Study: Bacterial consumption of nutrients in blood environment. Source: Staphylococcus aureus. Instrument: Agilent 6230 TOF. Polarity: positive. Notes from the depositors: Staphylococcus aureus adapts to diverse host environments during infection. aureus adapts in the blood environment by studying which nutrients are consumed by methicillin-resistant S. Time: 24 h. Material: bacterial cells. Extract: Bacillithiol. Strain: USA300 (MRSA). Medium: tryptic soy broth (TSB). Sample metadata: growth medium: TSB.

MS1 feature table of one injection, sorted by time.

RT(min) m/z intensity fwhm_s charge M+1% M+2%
3.25 381.220 7.5e3 6 - - -
3.25 465.263 7.2e3 29 - - -
3.25 441.242 6.0e3 10 - - -
3.26 159.116 6.1e3 33 - - -
3.28 394.181 4.1e4 10 - - -
3.28 372.203 1.3e4 4 - - -
3.28 395.189 9.1e3 14 - - -
3.28 403.220 5.9e3 38 - - -
3.30 713.094 3.3e4 227 - - -
3.30 429.164 1.3e4 17 - - -
3.30 407.181 8.9e3 20 - - -
3.30 226.186 6.0e3 17 - - -
3.35 371.237 7.1e3 15 - - -
3.35 210.110 6.5e3 14 - - -
3.35 466.328 5.8e3 9 - - -
3.36 245.130 2.7e4 10 - - -
3.36 443.176 6.7e3 10 - - -
3.38 145.063 1.5e4 10 - - -
3.38 714.096 1.2e4 226 - - -
3.38 520.342 8.5e3 88 - - -
3.38 307.168 6.5e3 45 - - -
3.38 451.307 6.3e3 8 - - -
3.40 294.214 2.3e4 439 1 25 -
3.40 485.264 1.8e4 173 - - -
3.40 497.227 8.5e3 9 - - -
3.40 356.294 6.3e3 20 - - -
3.40 158.027 5.8e3 6 - - -
3.41 136.051 1.0e4 5 - - -
3.41 339.208 9.2e3 7 - - -
3.43 266.162 1.7e4 116 - - -
3.43 235.149 1.0e4 83 - - -
3.43 324.200 6.4e3 56 - - -
3.43 560.414 6.4e3 29 - - -
3.43 178.127 6.4e3 10 - - -
3.45 429.326 2.0e4 236 - - -
3.45 185.107 1.3e4 7 - - -
3.45 556.282 1.3e4 92 1 42 -
3.45 381.225 8.1e3 10 - - -
3.45 161.133 6.7e3 30 - - -
3.46 479.288 6.7e3 24 - - -
